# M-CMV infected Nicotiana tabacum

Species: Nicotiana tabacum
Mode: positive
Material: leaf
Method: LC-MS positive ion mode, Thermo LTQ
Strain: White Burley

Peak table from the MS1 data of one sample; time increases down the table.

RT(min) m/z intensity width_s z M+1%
0.72 129.1 6.0e4 3 - -
0.72 246.2 4.2e4 2 - -
0.72 100.0 3.2e4 2 - -
0.72 127.1 2.6e4 6 - -
0.72 256.1 1.2e4 3 - -
0.72 88.0 3.0e4 8 - -
0.73 203.1 6.0e4 2 - -
0.73 132.1 4.5e4 2 - -
0.73 360.1 4.0e4 4 - -
0.73 125.0 1.7e4 5 - -
0.73 110.1 1.5e4 4 - -
0.73 108.1 1.0e4 8 - -
0.74 373.3 4.8e4 3 - -
0.74 111.0 1.8e4 5 - -
0.75 234.2 5.2e4 2 - -
0.75 278.4 2.8e4 7 - -
0.75 532.2 1.4e4 2 1 40
0.75 223.1 1.1e4 9 - -
0.76 101.0 4.0e4 30 - -
0.76 417.0 3.7e4 2 1 20
0.76 370.2 2.8e4 2 1 39
0.76 222.1 2.7e4 4 - -
0.76 308.0 2.5e4 2 - -
0.76 255.1 1.9e4 3 - -
0.76 235.2 1.9e4 2 - -
0.76 251.1 1.7e4 4 - -
0.76 369.4 1.6e4 2 - -
0.76 269.1 1.6e4 4 - -
0.76 161.1 6.0e4 2 - -
0.76 492.3 1.4e4 2 1 18
0.76 241.4 1.2e4 4 - -
0.77 143.1 2.0e4 26 - -
0.78 271.4 2.5e4 3 - -
0.79 144.1 3.0e4 2 - -
0.80 104.1 5.7e4 2 - -
0.80 401.8 1.9e4 1 - -
0.80 265.3 1.5e4 3 - -
0.80 215.2 1.2e4 4 - -
0.81 184.1 2.8e4 3 - -
0.81 240.1 1.1e4 2 - -
0.81 475.0 1.0e4 4 - -
0.82 701.1 2.4e4 3 - -
0.82 321.3 1.6e4 2 1 26
0.82 783.0 1.4e4 2 1 41
0.82 381.1 1.1e4 4 - -
0.82 325.1 3.9e4 2 1 21
0.82 738.0 2.8e4 2 1 40
0.82 517.1 2.5e4 1 1 21
0.82 343.1 2.3e4 2 1 34
0.82 269.2 1.9e4 2 - -
0.82 522.2 1.5e4 2 1 33
0.83 123.1 2.7e4 5 - -
0.83 396.0 2.0e4 3 1 15
0.83 365.3 1.6e4 3 - -
0.83 816.9 1.2e4 2 - -
0.83 445.1 1.1e4 6 - -
0.84 277.3 3.7e4 7 - -
0.84 246.3 3.3e4 3 - -
0.84 218.2 1.4e4 3 - -
0.84 589.8 1.1e4 2 - -
0.85 244.2 2.6e4 2 - -
0.85 380.0 2.1e4 2 - -
0.85 283.2 1.4e4 2 - -
0.86 182.1 4.1e4 5 - -
0.86 247.3 3.5e4 2 - -
0.86 312.3 1.2e4 2 - -
0.86 190.1 2.1e4 3 - -
0.86 684.2 1.0e4 5 - -
0.87 206.1 3.6e4 3 - -
0.88 249.1 5.0e4 2 1 22
0.88 256.1 4.3e4 2 - -
0.88 248.0 4.0e4 4 - -
0.88 267.1 4.0e4 2 1 26
0.88 162.1 3.6e4 3 - -
0.88 436.8 2.9e4 3 - -
0.88 293.2 1.6e4 4 - -
0.88 160.2 1.6e4 2 - -
0.88 203.1 3.0e4 2 - -
0.88 157.0 2.5e4 6 - -
0.88 236.2 1.9e4 3 - -
0.88 241.4 1.8e4 2 - -
0.88 320.1 1.1e4 3 - -
0.89 340.2 3.8e4 3 - -
0.89 167.1 3.2e4 15 - -
0.89 391.2 1.7e4 20 - -
0.90 244.2 5.4e4 2 - -
0.90 369.1 5.1e4 2 1 16
0.90 271.0 3.4e4 2 - -
0.90 209.0 2.6e4 2 - -
0.90 307.1 1.1e4 3 - -
0.91 132.2 3.4e4 2 - -
0.91 413.9 2.6e4 2 1 21
0.91 610.1 1.9e4 3 1 35
0.91 220.1 1.7e4 3 - -
0.91 224.1 1.5e4 7 - -
0.92 522.2 3.6e4 2 1 30
0.92 200.2 2.1e4 2 - -
0.92 263.2 1.6e4 4 - -
0.92 276.2 1.1e4 2 - -
0.93 164.1 3.0e4 5 - -
0.93 284.2 1.0e4 2 - -
0.93 303.2 2.6e4 2 - -
0.93 341.2 1.8e4 3 - -
0.95 487.0 5.3e4 1 1 17
0.95 395.1 2.5e4 2 - -
0.95 305.2 1.1e4 11 - -
0.95 234.9 5.9e4 2 1 23
0.95 396.0 3.9e4 2 1 24
0.95 190.9 3.2e4 2 - -
0.95 477.5 1.9e4 2 1 27
0.95 277.2 1.1e4 3 - -
0.96 258.1 1.7e4 2 - -
0.96 234.1 1.1e4 16 - -
0.97 220.1 4.7e4 2 - -
0.97 233.1 1.8e4 3 - -
0.97 300.1 2.3e4 3 1 30
0.97 446.2 1.4e4 3 1 32
0.98 280.1 3.3e4 19 - -
0.98 208.1 1.3e4 6 - -
0.99 174.1 3.9e4 3 - -
0.99 242.1 5.1e4 2 - -
0.99 217.2 2.5e4 4 - -
0.99 86.0 2.5e4 2 - -
1.01 219.1 5.0e4 3 - -
1.01 346.0 1.4e4 3 - -
1.02 91.0 3.2e4 30 - -
1.02 286.3 1.1e4 10 - -
1.03 192.1 4.8e4 2 - -
1.03 189.1 4.7e4 10 - -
1.03 193.3 1.2e4 2 - -
1.03 194.2 2.1e4 2 - -
1.05 128.1 2.6e4 2 - -
1.05 411.4 3.3e4 6 1 39
1.05 238.1 2.6e4 4 - -
1.06 222.1 2.1e4 3 - -
1.06 221.2 1.3e4 3 - -
1.07 427.0 5.0e4 2 1 29
1.07 297.0 3.2e4 2 - -
1.07 245.1 1.7e4 2 - -
1.07 243.0 2.4e4 2 - -
1.07 447.3 1.2e4 2 - -
1.07 390.1 1.2e4 2 - -
1.08 448.1 2.7e4 2 1 24
1.09 183.1 1.3e4 17 - -
1.09 284.2 1.1e4 3 - -
1.10 228.1 1.2e4 2 - -
1.11 431.0 5.5e4 3 - -
1.11 225.9 4.6e4 2 - -
1.11 169.0 3.9e4 4 - -
1.11 510.0 3.0e4 2 - -
1.11 513.0 2.1e4 2 1 15
1.11 607.9 1.1e4 3 - -
1.11 358.2 1.1e4 3 - -
1.11 661.8 3.4e4 2 - -
1.11 107.0 3.0e4 3 - -
1.11 511.0 2.0e4 3 - -
1.11 225.3 1.8e4 3 - -
1.11 175.1 1.8e4 3 - -
1.12 263.2 3.1e4 2 - -
1.13 114.1 4.0e4 2 - -
1.14 215.2 4.4e4 2 1 17
1.14 338.2 1.7e4 2 - -
1.14 180.1 5.1e4 2 - -
1.14 229.2 3.6e4 2 1 25
1.14 177.1 1.2e4 3 - -
1.15 356.1 4.6e4 2 1 23
1.15 119.0 2.8e4 2 - -
1.15 344.3 1.7e4 1 - -
1.15 231.2 1.6e4 3 - -
1.15 286.2 1.1e4 2 - -
1.16 106.1 3.2e4 2 - -
1.16 441.7 1.7e4 1 - -
1.16 190.1 4.5e4 2 - -
1.16 197.2 2.5e4 4 - -
1.16 235.0 2.1e4 3 - -
1.16 314.2 1.8e4 4 1 25
1.16 591.1 1.3e4 3 - -
1.16 209.3 1.2e4 3 - -
1.16 421.9 1.2e4 3 - -
1.17 589.1 4.5e4 3 - -
1.17 235.4 2.1e4 4 - -
1.17 359.4 1.2e4 2 - -
1.20 160.2 4.3e4 7 - -
1.20 235.8 3.2e4 5 - -
1.22 440.9 3.7e4 9 1 27
1.22 361.9 1.5e4 4 - -
1.22 354.9 1.2e4 4 - -
1.22 295.1 1.2e4 7 - -
1.23 80.2 2.3e4 3 - -
1.23 190.1 2.2e4 4 - -
1.24 440.3 2.1e4 2 - -
1.24 229.3 1.5e4 3 - -
1.25 170.1 3.1e4 3 - -
1.25 144.1 2.3e4 3 - -
1.25 486.4 1.2e4 7 - -
1.25 110.9 3.1e4 6 - -
1.25 247.1 1.4e4 4 - -
1.25 158.2 1.3e4 27 - -
1.26 225.0 1.2e4 4 - -
1.27 172.1 4.4e4 4 - -
